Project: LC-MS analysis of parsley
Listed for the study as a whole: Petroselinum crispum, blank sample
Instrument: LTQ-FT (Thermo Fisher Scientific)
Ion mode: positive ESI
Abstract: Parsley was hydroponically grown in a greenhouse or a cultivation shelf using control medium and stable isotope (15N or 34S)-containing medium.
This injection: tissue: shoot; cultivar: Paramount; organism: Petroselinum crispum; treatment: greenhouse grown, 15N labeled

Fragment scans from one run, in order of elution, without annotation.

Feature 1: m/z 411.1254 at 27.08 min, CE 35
m_z <- c(393.146)
rel <- c(999)

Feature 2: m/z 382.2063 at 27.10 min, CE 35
m_z <- c(364.886, 364.157, 346.660, 328.922, 311.119, 292.975, 234.181, 184.926, 166.924, 149.056, 121.042)
rel <- c(44, 58, 330, 300, 291, 466, 72, 92, 999, 358, 140)

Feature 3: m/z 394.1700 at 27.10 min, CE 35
m_z <- c(377.064, 358.960, 358.233, 350.116, 348.383, 341.005, 340.355, 338.828, 338.079, 322.914, 311.040, 214.880, 208.962, 196.969, 179.015, 147.117, 137.027)
rel <- c(362, 123, 318, 78, 63, 57, 188, 56, 44, 249, 76, 999, 60, 548, 243, 53, 49)

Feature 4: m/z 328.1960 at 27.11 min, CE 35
m_z <- c(309.211, 293.121, 283.259, 148.955, 133.036, 120.960, 103.012)
rel <- c(95, 51, 72, 116, 50, 999, 85)

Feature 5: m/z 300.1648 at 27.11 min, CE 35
m_z <- c(290.928, 286.113, 120.930)
rel <- c(53, 135, 999)

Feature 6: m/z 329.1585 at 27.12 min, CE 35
m_z <- c(320.010, 312.165, 311.185, 293.069, 285.130, 282.902, 269.259, 268.174, 254.948, 252.898, 251.033, 197.100, 187.143, 174.957, 166.994, 160.966, 148.943, 138.966, 133.053, 121.935, 120.898, 115.130)
rel <- c(129, 101, 999, 134, 109, 88, 184, 119, 105, 700, 290, 113, 113, 86, 185, 158, 150, 92, 104, 372, 924, 95)

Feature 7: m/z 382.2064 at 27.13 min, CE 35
m_z <- c(373.188, 364.663, 363.924, 347.232, 345.765, 338.280, 337.231, 311.106, 310.242, 292.982, 275.148, 236.958, 234.209, 184.806, 167.043, 148.998, 137.104, 132.974, 131.024, 129.100, 120.967)
rel <- c(95, 150, 170, 143, 50, 67, 62, 167, 84, 541, 46, 54, 66, 64, 999, 414, 59, 56, 66, 48, 121)

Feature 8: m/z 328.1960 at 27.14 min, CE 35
m_z <- c(309.252, 293.142, 283.223, 148.841, 132.963, 120.938, 103.045)
rel <- c(86, 43, 57, 66, 45, 999, 73)

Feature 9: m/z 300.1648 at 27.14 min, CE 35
m_z <- c(286.033, 282.886, 282.252, 120.984, 102.966)
rel <- c(198, 386, 295, 999, 54)

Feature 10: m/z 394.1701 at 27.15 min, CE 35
m_z <- c(385.190, 377.089, 348.009, 340.717, 335.173, 323.177, 311.205, 265.026, 263.782, 254.212, 246.015, 232.120, 231.228, 215.002, 196.953, 179.016)
rel <- c(102, 84, 42, 212, 80, 189, 65, 51, 40, 65, 41, 124, 64, 999, 429, 309)

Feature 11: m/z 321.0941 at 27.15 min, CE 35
m_z <- c(312.296, 311.017, 303.677, 303.056, 302.100, 285.166, 275.223, 274.128, 273.069, 265.100, 257.221, 243.128, 232.959, 231.056, 215.002, 197.145, 177.158, 163.033, 159.100, 144.979, 140.893, 123.061)
rel <- c(132, 49, 43, 999, 63, 394, 193, 64, 51, 65, 43, 57, 75, 124, 42, 70, 72, 79, 370, 69, 84, 46)

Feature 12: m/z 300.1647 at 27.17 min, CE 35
m_z <- c(286.147, 121.024, 102.955)
rel <- c(148, 999, 52)

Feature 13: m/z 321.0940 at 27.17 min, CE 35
m_z <- c(312.167, 303.171, 302.093, 293.343, 285.063, 275.041, 274.038, 261.192, 255.101, 219.020, 216.911, 209.095, 175.180, 159.050, 148.919, 141.062, 123.028)
rel <- c(66, 999, 170, 84, 82, 180, 140, 96, 61, 69, 74, 73, 44, 299, 120, 109, 90)

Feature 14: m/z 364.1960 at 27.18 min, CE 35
m_z <- c(355.084, 346.899, 345.885, 328.303, 318.235, 317.331, 311.149, 298.162, 293.033, 290.901, 274.042, 262.295, 233.959, 203.113, 198.068, 185.059, 184.135, 167.071, 162.995, 149.077, 131.066, 109.046)
rel <- c(352, 532, 654, 340, 708, 179, 199, 197, 541, 133, 600, 158, 155, 235, 163, 202, 112, 526, 107, 999, 341, 224)

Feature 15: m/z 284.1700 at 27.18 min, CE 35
m_z <- c(275.094, 270.056, 268.207, 267.033, 266.086, 265.139, 248.789, 248.074, 247.279, 242.926, 241.886, 239.104, 238.075, 222.007, 191.064, 177.175, 134.980, 123.128, 121.903, 120.958, 104.983, 94.932)
rel <- c(123, 999, 84, 182, 792, 245, 538, 255, 200, 84, 168, 352, 86, 93, 97, 127, 82, 91, 129, 87, 173, 293)

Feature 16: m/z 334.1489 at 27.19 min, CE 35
m_z <- c(317.032, 316.061, 298.358, 280.914, 280.254, 276.105, 275.239, 273.818, 244.873, 244.051, 172.149, 153.061, 136.980)
rel <- c(61, 284, 79, 999, 74, 113, 53, 41, 41, 44, 123, 49, 887)

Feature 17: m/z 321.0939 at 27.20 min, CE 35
m_z <- c(311.708, 303.166, 302.086, 301.069, 293.120, 285.012, 275.018, 274.112, 263.084, 262.133, 245.078, 238.914, 231.104, 218.983, 217.108, 215.006, 209.095, 201.190, 159.050)
rel <- c(121, 999, 85, 54, 57, 88, 240, 40, 62, 46, 78, 56, 110, 59, 44, 70, 76, 45, 234)

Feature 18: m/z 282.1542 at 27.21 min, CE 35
m_z <- c(279.932, 273.159, 266.169, 265.183, 264.219, 263.093, 258.157, 251.940, 247.137, 241.145, 228.247, 225.974, 225.123, 217.832, 200.035, 168.144, 136.948, 120.918, 112.043, 103.016, 98.080, 84.918)
rel <- c(100, 82, 108, 152, 999, 199, 81, 76, 88, 64, 46, 69, 96, 64, 263, 65, 54, 46, 56, 345, 113, 227)

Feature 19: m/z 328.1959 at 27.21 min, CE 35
m_z <- c(319.868, 311.235, 300.785, 293.055, 287.942, 286.307, 283.973, 283.043, 268.270, 264.972, 253.001, 252.308, 250.994, 239.089, 197.011, 174.859, 169.107, 167.004, 122.024, 120.993, 103.974, 102.887)
rel <- c(74, 955, 75, 66, 101, 78, 141, 233, 64, 155, 539, 107, 324, 122, 71, 102, 63, 137, 583, 999, 71, 108)

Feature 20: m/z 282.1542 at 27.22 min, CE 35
m_z <- c(270.046, 268.036, 266.939, 266.132, 265.223, 254.986, 247.136, 242.166, 239.247, 230.824, 222.987, 194.119, 166.950, 163.056, 122.977, 122.011, 121.019, 109.029, 94.972, 94.088, 92.901, 89.006)
rel <- c(999, 74, 203, 517, 323, 68, 231, 161, 164, 171, 68, 74, 121, 64, 80, 101, 119, 104, 168, 89, 60, 65)

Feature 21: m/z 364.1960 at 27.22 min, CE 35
m_z <- c(354.925, 346.954, 346.005, 328.854, 328.049, 320.139, 318.173, 310.980, 282.162, 276.088, 274.213, 250.090, 242.258, 218.864, 211.187, 202.070, 200.974, 197.964, 184.071, 167.085, 149.112, 137.007)
rel <- c(343, 249, 448, 145, 110, 120, 999, 119, 180, 143, 371, 150, 100, 249, 92, 106, 141, 117, 176, 544, 802, 94)

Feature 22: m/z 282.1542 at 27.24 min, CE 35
m_z <- c(273.085, 264.928, 264.236, 259.190, 255.320, 254.040, 252.078, 241.066, 230.024, 229.173, 220.041, 219.040, 218.099, 211.053, 207.862, 205.911, 205.154, 203.204, 200.089, 165.083, 102.958, 84.987)
rel <- c(280, 380, 999, 204, 115, 141, 172, 84, 99, 113, 92, 245, 124, 63, 68, 72, 68, 229, 319, 67, 672, 552)

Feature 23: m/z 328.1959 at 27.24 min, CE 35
m_z <- c(319.851, 314.092, 311.994, 311.243, 301.359, 287.153, 285.127, 283.121, 269.299, 253.026, 251.047, 233.052, 199.158, 177.128, 174.933, 167.100, 150.949, 133.049, 122.018, 120.934, 104.052, 102.997)
rel <- c(59, 174, 62, 820, 87, 56, 112, 238, 93, 566, 224, 58, 64, 45, 96, 175, 63, 90, 492, 999, 77, 110)

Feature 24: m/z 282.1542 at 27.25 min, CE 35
m_z <- c(275.031, 270.117, 267.071, 266.170, 265.198, 249.054, 248.094, 243.259, 240.227, 239.108, 237.960, 233.069, 178.062, 176.998, 167.094, 163.122, 135.180, 133.887, 122.005, 120.988, 104.934, 95.021)
rel <- c(111, 999, 208, 825, 195, 324, 363, 62, 158, 356, 77, 88, 68, 76, 61, 67, 89, 62, 115, 80, 220, 78)

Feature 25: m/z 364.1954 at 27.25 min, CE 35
m_z <- c(355.193, 347.183, 346.226, 328.062, 318.177, 317.251, 315.949, 311.026, 305.348, 302.194, 298.144, 274.200, 201.096, 198.101, 190.966, 184.990, 182.785, 167.067, 148.971, 136.905, 126.905, 108.960)
rel <- c(193, 223, 796, 241, 999, 201, 95, 123, 100, 58, 377, 179, 360, 152, 122, 170, 335, 384, 371, 200, 82, 80)

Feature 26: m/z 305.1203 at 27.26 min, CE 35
m_z <- c(287.111, 269.179, 261.007, 259.046, 242.835, 185.069, 182.982, 164.979, 143.063, 125.090)
rel <- c(679, 279, 52, 80, 74, 89, 158, 44, 999, 103)

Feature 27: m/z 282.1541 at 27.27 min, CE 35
m_z <- c(266.112, 265.000, 264.034, 254.220, 247.021, 246.237, 240.789, 238.092, 236.037, 223.081, 219.772, 218.831, 208.087, 199.977, 189.031, 179.842, 163.975, 151.941, 150.953, 147.118, 102.870, 85.044)
rel <- c(95, 490, 999, 70, 73, 98, 101, 81, 202, 59, 48, 51, 54, 103, 55, 43, 56, 57, 41, 70, 224, 475)

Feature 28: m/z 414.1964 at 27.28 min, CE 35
m_z <- c(401.851, 397.286, 395.431, 394.455, 379.081, 378.361, 372.901, 368.094, 295.220, 264.958, 264.237, 258.810, 258.078, 252.023, 246.763, 235.071, 217.046, 198.991, 158.874, 152.959, 135.011, 130.966)
rel <- c(55, 54, 493, 54, 151, 166, 53, 62, 249, 155, 136, 88, 81, 355, 60, 71, 413, 999, 71, 130, 54, 61)

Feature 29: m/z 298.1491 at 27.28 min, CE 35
m_z <- c(284.083, 280.977, 280.250, 270.110, 269.327, 268.271, 267.061, 262.937, 255.043, 253.157, 252.164, 245.038, 222.024, 208.254, 180.107, 156.143, 154.114, 148.891, 136.076, 135.039, 119.016, 101.013)
rel <- c(202, 402, 999, 90, 48, 120, 42, 641, 47, 114, 101, 50, 102, 45, 352, 53, 87, 126, 334, 78, 566, 152)

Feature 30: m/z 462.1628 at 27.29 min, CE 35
m_z <- c(445.065, 444.155, 443.094, 426.771, 426.147, 418.327, 416.365, 388.281, 376.204, 327.022, 321.994, 312.691, 300.123, 261.938, 250.853, 207.974, 207.041, 194.099, 192.941, 180.004, 179.008, 151.102)
rel <- c(346, 557, 154, 999, 776, 80, 98, 91, 107, 75, 73, 731, 110, 86, 104, 98, 350, 154, 247, 93, 166, 256)

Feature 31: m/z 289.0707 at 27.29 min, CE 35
m_z <- c(270.998, 157.007, 141.014)
rel <- c(174, 999, 57)

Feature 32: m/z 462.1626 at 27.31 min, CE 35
m_z <- c(445.005, 443.980, 426.730, 425.858, 418.473, 416.051, 376.341, 341.191, 313.301, 304.315, 299.236, 282.846, 262.039, 247.290, 212.128, 209.154, 207.252, 193.949, 192.972, 180.089, 161.989, 151.068)
rel <- c(218, 733, 999, 414, 104, 103, 100, 122, 156, 85, 87, 102, 82, 160, 115, 130, 354, 196, 881, 225, 150, 225)

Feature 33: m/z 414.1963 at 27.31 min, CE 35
m_z <- c(404.777, 396.912, 396.221, 395.335, 354.025, 312.329, 308.014, 297.135, 294.981, 282.162, 281.098, 265.258, 263.019, 259.050, 252.256, 228.976, 219.180, 216.957, 201.217, 198.885, 162.967, 153.104)
rel <- c(46, 443, 506, 280, 80, 47, 58, 56, 532, 44, 96, 42, 63, 185, 180, 206, 47, 522, 48, 999, 50, 117)

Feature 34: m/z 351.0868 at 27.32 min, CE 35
m_z <- c(188.976, 171.034)
rel <- c(999, 124)

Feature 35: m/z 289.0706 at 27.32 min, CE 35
m_z <- c(271.048, 178.980, 163.104, 157.028, 149.071, 140.953)
rel <- c(205, 40, 47, 999, 41, 105)

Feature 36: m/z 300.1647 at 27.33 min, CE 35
m_z <- c(291.925, 286.090, 283.286, 281.087, 264.944, 259.042, 255.174, 247.128, 243.112, 241.207, 217.065, 211.229, 187.112, 180.986, 163.044, 159.134, 138.981, 122.038, 121.009)
rel <- c(73, 610, 999, 54, 76, 136, 181, 183, 40, 87, 60, 45, 46, 46, 155, 162, 745, 284, 581)

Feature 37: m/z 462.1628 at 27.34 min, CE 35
m_z <- c(445.036, 444.097, 443.114, 426.701, 425.926, 418.438, 409.058, 403.007, 381.315, 375.938, 357.398, 312.813, 311.182, 282.817, 250.888, 233.983, 206.816, 194.136, 193.075, 179.226, 162.156, 151.121)
rel <- c(297, 512, 94, 999, 526, 109, 115, 84, 80, 160, 116, 594, 82, 83, 217, 137, 184, 112, 786, 172, 119, 247)

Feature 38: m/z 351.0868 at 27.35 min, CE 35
m_z <- c(188.947, 171.003)
rel <- c(999, 125)

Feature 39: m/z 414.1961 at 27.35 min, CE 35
m_z <- c(396.988, 396.291, 395.406, 378.871, 377.838, 368.016, 294.900, 283.253, 264.893, 264.204, 258.984, 256.308, 251.948, 250.947, 246.936, 234.754, 229.001, 219.882, 217.020, 216.252, 199.080, 152.994)
rel <- c(296, 551, 635, 86, 76, 72, 365, 67, 106, 127, 142, 71, 155, 69, 68, 76, 329, 85, 464, 87, 999, 105)

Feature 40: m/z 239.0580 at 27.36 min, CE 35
m_z <- c(220.974, 133.028, 100.984)
rel <- c(999, 62, 57)

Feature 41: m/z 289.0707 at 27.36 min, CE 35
m_z <- c(271.048, 253.129, 243.119, 234.867, 179.094, 163.088, 161.094, 156.928, 148.906, 141.077, 131.060, 113.042)
rel <- c(455, 49, 71, 48, 144, 137, 172, 999, 70, 207, 78, 54)

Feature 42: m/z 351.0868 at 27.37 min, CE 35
m_z <- c(188.961, 171.050)
rel <- c(999, 117)

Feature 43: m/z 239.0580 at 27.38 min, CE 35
m_z <- c(221.001, 132.922, 100.936)
rel <- c(999, 53, 59)

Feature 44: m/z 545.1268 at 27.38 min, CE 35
m_z <- c(527.127, 469.090, 415.063, 414.096, 339.125, 338.311, 321.086, 311.159)
rel <- c(70, 133, 999, 136, 278, 66, 42, 92)

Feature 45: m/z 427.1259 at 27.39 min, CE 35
m_z <- c(418.862, 418.004, 409.196, 395.414, 388.989, 383.273, 381.304, 362.703, 361.968, 352.754, 351.065, 341.378, 311.137, 297.178, 287.300, 264.897, 263.104, 247.017, 228.781, 214.941, 213.128, 171.158)
rel <- c(41, 150, 566, 73, 149, 43, 69, 44, 345, 92, 999, 41, 86, 284, 63, 248, 55, 166, 70, 44, 44, 42)

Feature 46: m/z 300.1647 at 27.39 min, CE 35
m_z <- c(291.733, 286.140, 284.094, 283.088, 273.202, 265.134, 259.284, 255.146, 247.120, 245.279, 243.122, 241.181, 217.037, 212.971, 205.162, 167.891, 163.013, 159.072, 139.054, 122.088, 120.984)
rel <- c(160, 568, 118, 999, 60, 112, 92, 156, 174, 45, 44, 171, 76, 108, 81, 43, 177, 89, 639, 248, 485)

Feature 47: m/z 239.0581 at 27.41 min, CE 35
m_z <- c(221.021, 133.035, 100.991)
rel <- c(999, 51, 48)

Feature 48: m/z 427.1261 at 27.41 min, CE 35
m_z <- c(409.352, 408.732, 390.955, 389.414, 383.295, 381.387, 379.971, 378.930, 362.161, 351.100, 336.917, 297.171, 279.204, 265.262, 255.148, 247.025, 245.228, 234.981, 215.103)
rel <- c(549, 191, 97, 60, 93, 82, 51, 77, 401, 999, 84, 103, 77, 120, 60, 58, 41, 62, 57)

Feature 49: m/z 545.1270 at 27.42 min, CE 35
m_z <- c(527.226, 469.108, 415.130, 413.994, 397.097, 339.050, 338.001, 321.047, 311.138, 234.999)
rel <- c(93, 143, 999, 147, 41, 350, 47, 40, 92, 55)

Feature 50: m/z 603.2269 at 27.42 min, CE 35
m_z <- c(585.076, 559.448, 551.314, 517.348, 515.275, 481.359, 473.142, 471.236, 455.378, 441.438, 440.750, 431.106, 423.322, 382.305, 380.778, 378.690, 369.133, 364.996, 323.130, 253.173, 239.250, 177.034)
rel <- c(999, 54, 58, 93, 56, 110, 78, 63, 115, 110, 287, 68, 84, 53, 110, 121, 54, 135, 112, 72, 144, 57)

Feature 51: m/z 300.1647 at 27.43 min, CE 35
m_z <- c(291.761, 287.231, 286.124, 273.219, 269.038, 265.194, 259.120, 256.936, 255.138, 247.145, 240.996, 233.146, 227.173, 225.183, 216.943, 209.149, 171.219, 163.076, 145.089, 138.932, 122.040, 121.041)
rel <- c(116, 109, 999, 74, 93, 159, 186, 103, 265, 203, 132, 70, 56, 50, 58, 53, 134, 169, 53, 939, 259, 533)

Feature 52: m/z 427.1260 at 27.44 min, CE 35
m_z <- c(408.832, 388.919, 383.205, 361.880, 357.398, 351.031, 320.991, 297.088, 265.186, 214.148)
rel <- c(291, 161, 70, 340, 46, 999, 43, 78, 138, 60)

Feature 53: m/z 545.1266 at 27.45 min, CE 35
m_z <- c(527.211, 469.249, 415.072, 414.237, 339.071, 338.233, 321.088, 311.059, 235.106)
rel <- c(97, 109, 999, 182, 333, 58, 48, 106, 46)

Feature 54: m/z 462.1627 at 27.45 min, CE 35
m_z <- c(445.177, 426.718, 417.311, 404.294, 391.022, 389.756, 365.241, 347.191, 341.151, 331.148, 329.265, 315.322, 301.174, 296.953, 287.203, 265.791, 264.984, 233.106, 207.211, 194.900, 192.851, 167.143)
rel <- c(999, 554, 94, 115, 134, 99, 322, 100, 249, 147, 99, 710, 210, 135, 164, 97, 119, 222, 121, 102, 94, 322)

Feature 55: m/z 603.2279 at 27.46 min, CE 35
m_z <- c(584.397, 567.067, 558.970, 545.191, 517.319, 480.845, 473.175, 470.852, 468.720, 465.236, 463.039, 457.423, 455.330, 441.170, 429.288, 427.279, 397.402, 371.122, 365.086, 309.222, 273.131, 238.978)
rel <- c(653, 259, 367, 372, 999, 459, 290, 390, 427, 231, 252, 201, 385, 498, 460, 345, 210, 452, 567, 569, 317, 553)

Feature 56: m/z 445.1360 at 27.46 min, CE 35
m_z <- c(431.409, 427.343, 413.172, 409.340, 401.939, 401.256, 385.112, 381.394, 355.322, 345.068, 327.181, 323.194, 305.066, 299.083, 287.194, 283.229, 265.152, 247.071, 232.290, 231.229, 215.057, 197.139)
rel <- c(88, 999, 130, 291, 147, 434, 103, 158, 160, 220, 144, 114, 243, 116, 90, 423, 374, 207, 198, 129, 208, 109)

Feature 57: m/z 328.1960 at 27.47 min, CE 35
m_z <- c(310.284, 309.180, 282.737, 240.109, 239.091, 120.905, 102.968)
rel <- c(81, 71, 56, 91, 252, 999, 87)

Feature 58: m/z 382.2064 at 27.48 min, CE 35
m_z <- c(373.178, 364.702, 363.876, 362.090, 360.390, 346.786, 338.329, 328.908, 310.949, 306.095, 294.142, 292.950, 292.297, 253.138, 252.029, 235.201, 233.993, 233.137, 166.992, 149.018, 131.003, 120.962)
rel <- c(77, 51, 476, 72, 63, 345, 93, 57, 79, 100, 64, 369, 135, 302, 999, 331, 169, 150, 870, 370, 139, 63)

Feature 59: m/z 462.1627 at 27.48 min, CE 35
m_z <- c(446.123, 445.178, 427.840, 426.918, 417.044, 398.258, 373.271, 365.259, 340.965, 331.145, 315.196, 302.172, 301.109, 286.979, 233.036, 226.961, 215.001, 195.076, 193.099, 167.119, 149.065, 131.132)
rel <- c(139, 999, 639, 275, 288, 173, 128, 355, 122, 301, 777, 106, 238, 151, 143, 135, 229, 180, 134, 251, 145, 151)

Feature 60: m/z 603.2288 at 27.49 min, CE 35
m_z <- c(586.024, 585.125, 570.828, 566.888, 531.118, 512.993, 487.123, 480.753, 467.247, 461.290, 455.193, 450.803, 441.204, 413.243, 405.005, 399.081, 343.192, 339.088, 337.237, 275.082, 265.189, 217.256)
rel <- c(175, 999, 155, 424, 135, 291, 204, 565, 205, 178, 307, 182, 162, 224, 245, 186, 132, 223, 225, 145, 209, 189)

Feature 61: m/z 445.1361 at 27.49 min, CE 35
m_z <- c(429.349, 427.215, 426.233, 409.135, 401.228, 381.187, 380.387, 351.197, 345.081, 337.269, 307.243, 304.878, 299.111, 295.141, 283.246, 265.234, 231.064, 227.061, 216.165, 214.912, 204.968, 197.145)
rel <- c(235, 999, 582, 624, 894, 210, 299, 293, 430, 251, 640, 430, 340, 319, 658, 337, 190, 467, 458, 167, 331, 340)

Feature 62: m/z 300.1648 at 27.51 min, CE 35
m_z <- c(282.711, 282.104, 281.289, 120.943)
rel <- c(499, 111, 43, 999)

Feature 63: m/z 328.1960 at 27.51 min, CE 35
m_z <- c(310.283, 309.164, 283.069, 240.155, 239.075, 120.907, 103.027)
rel <- c(76, 42, 42, 123, 175, 999, 71)
